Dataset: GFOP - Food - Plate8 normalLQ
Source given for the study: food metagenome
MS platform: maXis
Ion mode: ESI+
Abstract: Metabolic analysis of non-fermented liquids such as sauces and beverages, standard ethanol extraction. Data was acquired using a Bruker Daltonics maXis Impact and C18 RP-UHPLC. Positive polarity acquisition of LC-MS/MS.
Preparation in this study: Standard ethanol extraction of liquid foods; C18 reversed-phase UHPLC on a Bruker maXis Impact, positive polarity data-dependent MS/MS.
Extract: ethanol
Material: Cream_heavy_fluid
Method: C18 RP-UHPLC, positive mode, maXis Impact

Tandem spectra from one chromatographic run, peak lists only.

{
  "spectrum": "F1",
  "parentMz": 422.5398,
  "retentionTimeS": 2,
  "mz_values": [149.017,131.003,167.026,357.204],
  "intensity_values": [1.00,0.90,0.58,0.28]
}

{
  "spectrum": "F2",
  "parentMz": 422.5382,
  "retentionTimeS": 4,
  "mz_values": [131.002,149.015,167.025,223.046,204.981],
  "intensity_values": [1.00,0.67,0.37,0.17,0.15]
}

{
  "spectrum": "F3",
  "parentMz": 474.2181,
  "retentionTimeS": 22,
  "mz_values": [132.103,86.098,132.078,133.107,163.062,145.048,87.102],
  "intensity_values": [1.00,0.31,0.29,0.07,0.06,0.04,0.03]
}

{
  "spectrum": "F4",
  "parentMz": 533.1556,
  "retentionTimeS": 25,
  "mz_values": [362.098,353.091,272.064,281.071,191.040,200.046,263.059,321.047,279.041,182.035,363.101,344.087,364.093,261.033,254.058,273.068,323.084,242.055],
  "intensity_values": [1.00,0.46,0.38,0.28,0.24,0.22,0.21,0.11,0.10,0.10,0.08,0.07,0.06,0.05,0.05,0.04,0.04,0.04]
}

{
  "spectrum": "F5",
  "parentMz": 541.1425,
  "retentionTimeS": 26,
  "mz_values": [277.001,397.040,379.029,337.022,295.010,127.039,145.049,365.105,163.062,91.042,97.030,278.003,398.047,349.018,361.074,280.051,85.029,275.004],
  "intensity_values": [1.00,0.63,0.43,0.27,0.25,0.22,0.21,0.19,0.19,0.18,0.16,0.14,0.12,0.10,0.10,0.10,0.09,0.09]
}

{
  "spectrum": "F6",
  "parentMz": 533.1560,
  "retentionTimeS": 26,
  "mz_values": [362.096,272.066,353.095,191.039,200.043,263.058,281.069,363.099,344.084,321.049,381.071,332.089,182.035,279.036,161.028,364.094,127.040],
  "intensity_values": [1.00,0.41,0.35,0.27,0.27,0.20,0.18,0.13,0.13,0.10,0.08,0.07,0.06,0.06,0.05,0.04,0.03]
}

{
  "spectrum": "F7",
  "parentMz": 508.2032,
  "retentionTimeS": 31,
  "mz_values": [166.087,120.082,121.084,167.089,279.037,321.051,149.060],
  "intensity_values": [1.00,0.95,0.13,0.12,0.10,0.06,0.04]
}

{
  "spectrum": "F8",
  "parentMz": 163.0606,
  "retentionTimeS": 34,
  "mz_values": [120.082,103.055,105.046,93.069,95.052,91.055],
  "intensity_values": [1.00,0.76,0.13,0.06,0.06,0.04]
}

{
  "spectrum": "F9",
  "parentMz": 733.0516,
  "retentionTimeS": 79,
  "mz_values": [644.011,622.030,377.018,115.039,645.013,149.012,393.304,131.001,167.024],
  "intensity_values": [1.00,0.38,0.18,0.14,0.13,0.08,0.07,0.06,0.04]
}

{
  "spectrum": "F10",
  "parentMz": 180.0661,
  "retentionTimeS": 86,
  "mz_values": [105.036,95.050,77.040,106.040],
  "intensity_values": [1.00,0.25,0.13,0.08]
}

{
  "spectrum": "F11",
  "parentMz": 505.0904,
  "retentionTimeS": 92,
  "mz_values": [325.063,282.043,208.005,226.016,326.064,118.065,326.030,343.078,225.009,252.030,323.068,286.055,413.043,283.045,105.035,210.023,192.012,250.019],
  "intensity_values": [1.00,0.42,0.28,0.26,0.25,0.21,0.19,0.16,0.15,0.14,0.11,0.11,0.11,0.08,0.07,0.07,0.06,0.06]
}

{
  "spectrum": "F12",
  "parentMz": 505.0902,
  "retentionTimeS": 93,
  "mz_values": [325.063,208.007,226.016,282.043,118.066,326.067,343.074,252.030,286.053,225.008,105.035,206.999,210.020,228.017,323.069,250.017,268.043,284.045],
  "intensity_values": [1.00,0.59,0.47,0.44,0.35,0.29,0.26,0.23,0.22,0.17,0.16,0.11,0.10,0.10,0.10,0.09,0.09,0.09]
}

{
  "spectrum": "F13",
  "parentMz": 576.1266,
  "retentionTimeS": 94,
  "mz_values": [254.033,415.083,236.023,272.045,394.302,210.044,397.068,345.112,277.004,393.298,192.033,255.036,228.055,398.074,371.093,327.104,295.013,416.081],
  "intensity_values": [1.00,0.69,0.40,0.39,0.26,0.25,0.24,0.24,0.21,0.20,0.18,0.16,0.16,0.14,0.14,0.13,0.11,0.10]
}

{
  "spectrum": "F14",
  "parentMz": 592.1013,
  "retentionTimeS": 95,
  "mz_values": [325.064,326.066,343.073,323.070,413.042,286.048,294.004,118.065,268.040,226.015,413.263,324.071,414.047,208.004,202.045,224.028,105.035,415.047],
  "intensity_values": [1.00,0.25,0.13,0.11,0.10,0.07,0.07,0.07,0.07,0.05,0.05,0.04,0.04,0.04,0.04,0.03,0.03,0.03]
}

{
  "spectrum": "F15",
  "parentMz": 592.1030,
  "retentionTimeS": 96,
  "mz_values": [325.064,326.065,343.075,413.046,323.071,413.265,341.057,268.043,286.055,327.064,118.063,105.036,208.000,324.060,414.275],
  "intensity_values": [1.00,0.21,0.18,0.16,0.13,0.09,0.09,0.06,0.06,0.06,0.06,0.05,0.05,0.04,0.04]
}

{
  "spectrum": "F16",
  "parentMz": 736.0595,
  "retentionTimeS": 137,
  "mz_values": [644.009,622.030,645.010,377.017,149.008,115.037,131.002,623.039],
  "intensity_values": [1.00,0.20,0.15,0.12,0.08,0.07,0.07,0.05]
}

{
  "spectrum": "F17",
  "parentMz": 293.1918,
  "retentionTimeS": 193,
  "mz_values": [202.108,145.049,102.092,123.117,84.082,203.112,193.141,81.071,95.087,128.104,228.120,99.047,146.049,82.076,101.026,164.986,184.175,124.119],
  "intensity_values": [1.00,0.62,0.59,0.36,0.12,0.10,0.09,0.07,0.06,0.06,0.06,0.05,0.05,0.04,0.04,0.04,0.04,0.03]
}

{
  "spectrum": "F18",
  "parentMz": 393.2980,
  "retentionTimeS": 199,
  "mz_values": [393.299,149.022,281.172],
  "intensity_values": [1.00,0.37,0.14]
}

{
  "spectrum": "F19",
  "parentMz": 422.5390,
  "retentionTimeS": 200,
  "mz_values": [149.015,131.002,365.109,167.024,413.979,112.994],
  "intensity_values": [1.00,0.80,0.25,0.20,0.17,0.16]
}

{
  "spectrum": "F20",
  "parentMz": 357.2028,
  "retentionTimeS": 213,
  "mz_values": [136.076,119.051,91.055,239.149,137.081,112.089,275.150,274.188,147.045,235.145,295.168,185.105,321.151,256.173,85.030,115.089],
  "intensity_values": [1.00,0.16,0.15,0.13,0.09,0.08,0.07,0.07,0.06,0.05,0.05,0.05,0.04,0.04,0.03,0.03]
}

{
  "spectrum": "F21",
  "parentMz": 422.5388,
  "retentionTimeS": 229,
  "mz_values": [149.014,131.001,167.024,365.101],
  "intensity_values": [1.00,0.82,0.47,0.33]
}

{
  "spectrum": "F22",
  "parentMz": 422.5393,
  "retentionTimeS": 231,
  "mz_values": [149.015,131.000,365.103,167.027,150.028,375.221],
  "intensity_values": [1.00,0.79,0.26,0.18,0.18,0.16]
}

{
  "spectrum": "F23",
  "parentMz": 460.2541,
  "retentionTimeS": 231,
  "mz_values": [102.092,460.254,123.118,128.109,159.070,145.050,184.170,103.095,102.060,81.072,84.082],
  "intensity_values": [1.00,0.56,0.28,0.21,0.16,0.10,0.08,0.08,0.05,0.05,0.05]
}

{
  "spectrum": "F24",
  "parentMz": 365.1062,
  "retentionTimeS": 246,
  "mz_values": [183.149,156.139,365.106,72.083,184.152,157.142,347.100],
  "intensity_values": [1.00,0.82,0.50,0.20,0.09,0.07,0.04]
}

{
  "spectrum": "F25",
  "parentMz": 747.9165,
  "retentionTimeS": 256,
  "mz_values": [662.865,663.365,226.118,355.164,663.866,654.349,454.229,115.088,143.119,175.120,198.122,356.162,654.855,515.330,426.235,747.917,664.368,258.107],
  "intensity_values": [1.00,0.75,0.50,0.44,0.32,0.18,0.14,0.13,0.13,0.12,0.11,0.10,0.10,0.09,0.08,0.08,0.08,0.08]
}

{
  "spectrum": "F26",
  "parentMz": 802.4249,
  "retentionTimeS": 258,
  "mz_values": [436.231,737.380,736.878,790.384,244.093,623.312,395.696,445.232,228.134,623.811,680.335,358.137,245.186,266.123,408.236,471.221,357.178,737.882],
  "intensity_values": [1.00,0.54,0.48,0.46,0.42,0.38,0.37,0.30,0.29,0.27,0.27,0.26,0.26,0.25,0.25,0.23,0.23,0.23]
}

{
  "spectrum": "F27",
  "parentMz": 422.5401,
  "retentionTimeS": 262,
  "mz_values": [333.063,149.013,131.004,167.021],
  "intensity_values": [1.00,0.96,0.45,0.37]
}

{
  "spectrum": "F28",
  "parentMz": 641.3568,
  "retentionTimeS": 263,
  "mz_values": [333.062,567.314,468.246,355.163,86.098,454.233,244.093,539.317,226.119,568.316,228.135,334.065,245.188,358.138,339.205,132.100,339.171,294.143],
  "intensity_values": [1.00,0.66,0.38,0.29,0.27,0.27,0.22,0.21,0.15,0.15,0.13,0.13,0.13,0.11,0.08,0.08,0.07,0.07]
}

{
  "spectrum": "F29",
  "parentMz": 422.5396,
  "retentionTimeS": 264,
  "mz_values": [149.014,131.002,167.023,365.098,333.061,413.971,331.951],
  "intensity_values": [1.00,0.68,0.24,0.18,0.17,0.13,0.12]
}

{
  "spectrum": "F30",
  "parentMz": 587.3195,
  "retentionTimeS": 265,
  "mz_values": [436.230,408.235,323.148,266.124,175.119,437.232,226.118,110.072,355.164,115.088,305.134,395.695,271.176,228.136,244.091,86.098,155.093,267.134],
  "intensity_values": [1.00,0.30,0.30,0.26,0.25,0.23,0.19,0.19,0.16,0.15,0.14,0.13,0.11,0.11,0.11,0.11,0.11,0.11]
}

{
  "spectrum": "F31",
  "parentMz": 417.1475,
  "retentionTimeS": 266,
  "mz_values": [343.110,149.023,361.122,287.084,344.115,325.103,305.096,251.066,269.071,167.025,131.000,164.982,233.053],
  "intensity_values": [1.00,0.33,0.27,0.25,0.15,0.12,0.12,0.08,0.08,0.08,0.06,0.05,0.04]
}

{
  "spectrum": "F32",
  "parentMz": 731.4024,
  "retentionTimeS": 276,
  "mz_values": [187.144,215.140,116.072,188.146,644.013,183.149,211.144,622.029,110.071,326.208,494.234,431.216,216.142,217.084,530.282,316.186,251.152,607.319],
  "intensity_values": [1.00,0.30,0.25,0.15,0.15,0.12,0.12,0.12,0.09,0.08,0.07,0.07,0.07,0.06,0.06,0.06,0.05,0.05]
}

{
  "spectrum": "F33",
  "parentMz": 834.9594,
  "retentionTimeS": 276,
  "mz_values": [292.129,229.155,834.959,136.076,421.172,181.098,624.873,275.103,625.378,169.133,197.128,422.174,730.372,293.132,617.294,625.876,264.135,230.157],
  "intensity_values": [1.00,0.64,0.58,0.55,0.54,0.37,0.28,0.22,0.21,0.18,0.15,0.14,0.13,0.12,0.12,0.11,0.10,0.09]
}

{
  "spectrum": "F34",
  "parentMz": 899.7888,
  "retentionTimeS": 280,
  "mz_values": [428.215,331.162,429.219,323.170,526.265,395.233,332.163,694.342,799.405,798.906,120.082,226.118,410.204,673.335,411.197,296.158,430.221,645.340],
  "intensity_values": [1.00,0.25,0.22,0.08,0.06,0.06,0.06,0.06,0.06,0.05,0.05,0.05,0.04,0.04,0.04,0.04,0.04,0.04]
}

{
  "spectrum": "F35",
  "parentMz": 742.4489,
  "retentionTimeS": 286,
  "mz_values": [211.145,441.307,183.148,155.082,742.449,324.228,484.293,399.204,302.150,625.370,231.168,442.309,512.288,284.138,371.208,184.155,513.288,212.147],
  "intensity_values": [1.00,0.98,0.69,0.67,0.55,0.45,0.41,0.37,0.36,0.35,0.34,0.28,0.23,0.18,0.17,0.14,0.14,0.14]
}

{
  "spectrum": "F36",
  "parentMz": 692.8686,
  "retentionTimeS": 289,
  "mz_values": [267.149,295.144,120.081,676.366,394.214,326.171,227.104,296.147,268.153,351.204,217.134,245.128,677.370,460.749,219.149,450.270,395.216,247.144],
  "intensity_values": [1.00,0.96,0.81,0.37,0.30,0.23,0.20,0.20,0.18,0.17,0.15,0.14,0.14,0.12,0.10,0.09,0.09,0.08]
}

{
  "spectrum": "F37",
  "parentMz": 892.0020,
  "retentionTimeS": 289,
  "mz_values": [292.130,892.001,421.172,136.076,342.240,681.421,181.098,681.918,169.134,293.132,275.101,211.144,730.372,197.131,422.175,617.295,310.212,183.150],
  "intensity_values": [1.00,0.90,0.77,0.58,0.43,0.34,0.30,0.28,0.24,0.21,0.21,0.20,0.17,0.17,0.14,0.14,0.14,0.13]
}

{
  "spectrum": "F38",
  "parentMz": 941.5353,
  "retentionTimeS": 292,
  "mz_values": [941.536,292.130,421.172,136.076,441.308,181.098,730.951,730.377,731.454,826.454,825.954,882.495,882.996,617.293,231.171,422.174,197.128,293.133],
  "intensity_values": [1.00,0.58,0.46,0.27,0.19,0.17,0.16,0.15,0.13,0.13,0.13,0.12,0.11,0.11,0.11,0.10,0.09,0.08]
}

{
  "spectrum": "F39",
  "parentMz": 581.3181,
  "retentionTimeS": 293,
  "mz_values": [120.082,267.148,295.143,217.134,227.103,129.102,516.790,121.083,326.167,517.291,268.150,245.127,199.107,169.096,394.214,186.123,70.070,462.234],
  "intensity_values": [1.00,0.39,0.25,0.25,0.19,0.17,0.15,0.12,0.12,0.11,0.11,0.11,0.10,0.10,0.07,0.07,0.07,0.07]
}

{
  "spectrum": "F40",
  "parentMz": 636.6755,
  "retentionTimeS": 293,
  "mz_values": [136.076,181.097,292.128,169.135,436.230,137.080,275.100,421.175,86.099,258.112,197.129,231.168,147.044,182.100,202.086,183.149,587.338,264.134],
  "intensity_values": [1.00,0.34,0.26,0.12,0.12,0.09,0.09,0.08,0.07,0.07,0.06,0.05,0.05,0.05,0.04,0.04,0.04,0.04]
}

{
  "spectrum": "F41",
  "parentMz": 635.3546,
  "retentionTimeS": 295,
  "mz_values": [136.076,181.098,292.130,436.231,169.133,137.080,266.125,86.098,147.042,197.130,395.699,437.234,408.235,421.169,355.160,293.133,258.108,275.096],
  "intensity_values": [1.00,0.37,0.24,0.22,0.16,0.13,0.12,0.08,0.08,0.08,0.08,0.08,0.08,0.08,0.07,0.07,0.06,0.06]
}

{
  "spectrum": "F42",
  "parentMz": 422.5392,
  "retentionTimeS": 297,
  "mz_values": [149.014,131.003,167.023,365.114,150.026,112.991,98.978,393.981],
  "intensity_values": [1.00,0.84,0.29,0.21,0.16,0.16,0.15,0.14]
}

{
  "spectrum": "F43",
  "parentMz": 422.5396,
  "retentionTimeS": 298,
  "mz_values": [149.015,131.003,167.023,365.108],
  "intensity_values": [1.00,0.96,0.60,0.27]
}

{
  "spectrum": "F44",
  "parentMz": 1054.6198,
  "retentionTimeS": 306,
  "mz_values": [1054.619,647.340,441.308,421.173,292.129,227.176,518.298,648.344,136.076,390.239,534.256,956.544,939.035,258.108,199.181,939.539,619.347,843.461],
  "intensity_values": [1.00,0.55,0.29,0.27,0.27,0.26,0.20,0.19,0.16,0.15,0.14,0.13,0.12,0.12,0.12,0.12,0.11,0.11]
}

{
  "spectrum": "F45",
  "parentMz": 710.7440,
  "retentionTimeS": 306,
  "mz_values": [199.181,136.075,227.176,86.098,231.169,292.131,181.099,421.172,183.151,647.344,200.184,390.233,258.108,137.081,169.134,518.301,70.067,405.212],
  "intensity_values": [1.00,0.79,0.65,0.50,0.48,0.29,0.26,0.23,0.16,0.15,0.14,0.12,0.11,0.11,0.11,0.11,0.11,0.11]
}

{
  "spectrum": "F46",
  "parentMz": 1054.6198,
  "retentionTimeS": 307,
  "mz_values": [1054.619,647.342,292.130,227.176,421.174,441.306,199.181,648.344,136.077,518.296,258.109,534.258,956.545,390.238,619.347,939.039,730.951,843.465],
  "intensity_values": [1.00,0.62,0.44,0.35,0.32,0.31,0.24,0.24,0.23,0.22,0.20,0.19,0.16,0.16,0.15,0.13,0.12,0.11]
}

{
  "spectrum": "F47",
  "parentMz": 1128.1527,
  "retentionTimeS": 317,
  "mz_values": [1128.153,261.160,374.244,794.409,441.309,795.412,665.368,537.307,233.165,421.172,292.130,1013.072,405.216,1094.673,1012.569,1103.615,375.247,258.109],
  "intensity_values": [1.00,0.50,0.49,0.44,0.28,0.19,0.17,0.15,0.15,0.15,0.12,0.11,0.11,0.10,0.10,0.10,0.10,0.09]
}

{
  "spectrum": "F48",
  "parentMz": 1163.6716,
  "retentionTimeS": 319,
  "mz_values": [1163.672,332.197,445.281,865.445,441.308,219.113,608.344,1151.693,866.448,736.403,333.201,1152.695,446.284,421.172,1094.673,580.349,737.402,609.347],
  "intensity_values": [1.00,0.99,0.58,0.55,0.36,0.34,0.30,0.27,0.25,0.22,0.20,0.16,0.15,0.14,0.12,0.12,0.12,0.11]
}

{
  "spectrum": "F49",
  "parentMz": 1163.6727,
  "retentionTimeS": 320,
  "mz_values": [332.197,1163.673,445.281,865.445,441.308,219.113,608.346,1151.698,866.449,736.405,333.201,446.285,1152.698,421.173,580.349,417.287,292.130,405.215],
  "intensity_values": [1.00,0.70,0.57,0.54,0.38,0.37,0.33,0.27,0.24,0.20,0.19,0.17,0.15,0.13,0.13,0.12,0.12,0.11]
}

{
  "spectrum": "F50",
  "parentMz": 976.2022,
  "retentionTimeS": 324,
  "mz_values": [231.171,263.070,441.308,136.076,183.149,672.306,932.453,730.954,182.047,339.202,258.109,169.132,211.145,473.208,292.130,731.458,819.369,197.130],
  "intensity_values": [1.00,0.92,0.76,0.48,0.48,0.46,0.43,0.42,0.41,0.40,0.39,0.39,0.39,0.38,0.38,0.36,0.35,0.35]
}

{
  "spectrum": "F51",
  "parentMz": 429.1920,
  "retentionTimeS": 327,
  "mz_values": [133.066,134.071,105.071,164.987,331.952],
  "intensity_values": [1.00,0.13,0.07,0.05,0.04]
}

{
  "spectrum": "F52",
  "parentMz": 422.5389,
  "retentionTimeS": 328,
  "mz_values": [149.014,131.003,167.023,112.991,377.021],
  "intensity_values": [1.00,0.86,0.35,0.24,0.17]
}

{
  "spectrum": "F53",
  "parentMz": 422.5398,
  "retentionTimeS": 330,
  "mz_values": [131.001,149.013,167.022,312.951],
  "intensity_values": [1.00,0.99,0.49,0.21]
}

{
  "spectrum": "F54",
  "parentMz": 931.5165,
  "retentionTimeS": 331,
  "mz_values": [231.169,143.118,169.134,136.075,649.329,233.131,421.174,211.146,86.098,292.129,730.953,722.860,441.307,197.130,649.823,171.113,258.110,779.399],
  "intensity_values": [1.00,0.65,0.54,0.43,0.41,0.39,0.37,0.37,0.37,0.36,0.36,0.35,0.35,0.35,0.33,0.33,0.31,0.27]
}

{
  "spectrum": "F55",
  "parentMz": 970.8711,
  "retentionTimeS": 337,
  "mz_values": [231.171,339.204,211.145,183.150,219.080,344.127,136.076,441.307,656.307,410.241,197.129,169.134,86.098,247.074,292.130,670.394,803.376,916.461],
  "intensity_values": [1.00,0.83,0.51,0.46,0.45,0.42,0.42,0.42,0.41,0.40,0.37,0.36,0.32,0.32,0.31,0.31,0.31,0.30]
}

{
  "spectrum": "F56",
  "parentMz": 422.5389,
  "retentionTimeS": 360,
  "mz_values": [149.015,131.004,283.222,167.024,112.992,150.016,331.948],
  "intensity_values": [1.00,0.64,0.33,0.33,0.26,0.15,0.11]
}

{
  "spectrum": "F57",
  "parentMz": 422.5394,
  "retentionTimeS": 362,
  "mz_values": [149.015,131.003,167.024,133.066,265.139,375.225],
  "intensity_values": [1.00,0.63,0.26,0.21,0.18,0.14]
}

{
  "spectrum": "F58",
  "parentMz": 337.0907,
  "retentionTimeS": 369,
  "mz_values": [182.951,164.984,184.947,200.962,134.929,146.976,229.179,152.942,151.010,180.956,138.928,120.915,136.926,149.011,167.024,136.056,126.924,164.938],
  "intensity_values": [1.00,0.43,0.36,0.20,0.18,0.17,0.15,0.11,0.11,0.09,0.08,0.08,0.08,0.07,0.07,0.06,0.06,0.06]
}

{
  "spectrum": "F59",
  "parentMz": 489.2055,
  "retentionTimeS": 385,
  "mz_values": [246.980,415.170,397.157,228.971,149.013,264.991,167.023,416.174,131.002,248.979,431.220,398.161,433.177,341.131,359.144,415.111,417.164,136.922],
  "intensity_values": [1.00,0.79,0.44,0.30,0.23,0.15,0.15,0.11,0.10,0.09,0.09,0.08,0.08,0.07,0.06,0.06,0.05,0.04]
}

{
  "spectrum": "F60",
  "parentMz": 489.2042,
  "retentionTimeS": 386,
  "mz_values": [246.980,415.168,397.157,228.969,149.013,167.023,131.003,416.168,264.990,341.131,398.161,433.177,417.158,248.980,431.217,247.982,359.147,104.108],
  "intensity_values": [1.00,0.62,0.55,0.32,0.27,0.16,0.16,0.15,0.13,0.11,0.10,0.08,0.06,0.06,0.05,0.04,0.04,0.03]
}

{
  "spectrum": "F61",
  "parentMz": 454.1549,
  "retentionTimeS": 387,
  "mz_values": [164.985,311.259,333.175,162.991,165.987,148.990,262.953,244.940,413.128,166.985,312.263,431.144,334.175],
  "intensity_values": [1.00,0.22,0.18,0.08,0.07,0.06,0.06,0.05,0.04,0.04,0.04,0.04,0.03]
}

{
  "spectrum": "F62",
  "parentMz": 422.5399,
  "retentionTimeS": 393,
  "mz_values": [131.003,149.014,167.023,150.024],
  "intensity_values": [1.00,0.96,0.69,0.23]
}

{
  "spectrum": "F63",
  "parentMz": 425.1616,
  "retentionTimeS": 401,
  "mz_values": [131.002,149.015,164.989,369.099,393.967,295.065,167.023,333.172,313.039,351.132,351.188],
  "intensity_values": [1.00,0.86,0.52,0.43,0.31,0.26,0.26,0.22,0.21,0.21,0.21]
}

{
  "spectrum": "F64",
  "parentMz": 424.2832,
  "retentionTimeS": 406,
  "mz_values": [252.268,149.012,131.000,270.278,253.273,167.024,424.279,164.985],
  "intensity_values": [1.00,0.31,0.28,0.26,0.24,0.18,0.12,0.10]
}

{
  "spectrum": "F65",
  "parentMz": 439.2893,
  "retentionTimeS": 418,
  "mz_values": [347.152,164.985,291.127,257.211,309.136,348.154,183.175,146.973,273.115,275.154,329.140,95.087,258.212,221.010,109.104,403.178,255.103,331.177],
  "intensity_values": [1.00,0.46,0.39,0.35,0.33,0.23,0.16,0.15,0.14,0.12,0.09,0.08,0.08,0.07,0.07,0.07,0.07,0.06]
}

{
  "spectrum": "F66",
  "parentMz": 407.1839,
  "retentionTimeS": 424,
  "mz_values": [407.183,164.985,327.164,116.965,134.972,146.977,328.166,331.955,287.948,309.152,343.153],
  "intensity_values": [1.00,0.34,0.15,0.11,0.08,0.08,0.06,0.06,0.06,0.05,0.05]
}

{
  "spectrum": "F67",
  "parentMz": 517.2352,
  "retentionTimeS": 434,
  "mz_values": [246.979,184.074,425.189,443.197,228.971,104.108,353.177,426.190,444.201,149.010,337.202,131.003,355.215,167.024,335.165,264.993,369.163,242.288],
  "intensity_values": [1.00,0.76,0.70,0.64,0.27,0.26,0.24,0.24,0.20,0.16,0.16,0.15,0.13,0.13,0.12,0.12,0.11,0.08]
}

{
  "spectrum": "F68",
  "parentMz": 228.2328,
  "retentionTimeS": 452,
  "mz_values": [228.232,184.949,88.079,116.107,92.903,164.989],
  "intensity_values": [1.00,0.11,0.10,0.06,0.06,0.05]
}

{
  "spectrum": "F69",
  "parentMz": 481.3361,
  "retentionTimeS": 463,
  "mz_values": [375.183,285.244,319.158,164.985,376.186,301.147,211.206,337.168,146.974,357.173,286.245,283.136,221.012,377.185,449.219,355.192,299.131,239.022],
  "intensity_values": [1.00,0.50,0.46,0.33,0.21,0.17,0.16,0.16,0.14,0.14,0.13,0.10,0.08,0.08,0.08,0.08,0.08,0.07]
}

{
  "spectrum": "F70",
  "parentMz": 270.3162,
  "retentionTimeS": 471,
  "mz_values": [270.316,85.103,71.088,131.002,149.013,83.089],
  "intensity_values": [1.00,0.11,0.09,0.02,0.02,0.01]
}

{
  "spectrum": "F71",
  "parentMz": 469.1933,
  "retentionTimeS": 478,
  "mz_values": [164.986,389.233,166.987,165.980,244.945,184.947,390.239,146.979,134.976,174.980],
  "intensity_values": [1.00,0.13,0.11,0.08,0.08,0.07,0.07,0.06,0.06,0.05]
}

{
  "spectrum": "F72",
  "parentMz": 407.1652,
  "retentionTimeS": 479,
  "mz_values": [182.951,164.984,184.948,200.962,146.976,116.966,299.259,134.928,164.940,202.956,180.957,152.942,229.176,285.244,183.958,289.942],
  "intensity_values": [1.00,0.39,0.31,0.27,0.13,0.10,0.08,0.07,0.07,0.07,0.06,0.06,0.05,0.05,0.05,0.05]
}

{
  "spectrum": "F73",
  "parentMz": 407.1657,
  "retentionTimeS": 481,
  "mz_values": [182.952,164.985,184.948,146.976,200.964,116.965,180.955,393.969,134.972,299.262,165.988,138.924,183.955,202.961,351.962],
  "intensity_values": [1.00,0.75,0.26,0.17,0.17,0.16,0.10,0.10,0.09,0.09,0.09,0.08,0.07,0.07,0.07]
}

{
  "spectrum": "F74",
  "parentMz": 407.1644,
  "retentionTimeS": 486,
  "mz_values": [182.951,164.984,184.949,200.962,146.976,299.260,134.929,180.955,116.965,134.973,164.934,152.942,202.957,183.954,166.987,120.914,138.927,100.969],
  "intensity_values": [1.00,0.55,0.28,0.20,0.11,0.08,0.08,0.07,0.06,0.06,0.05,0.05,0.05,0.05,0.05,0.05,0.04,0.03]
}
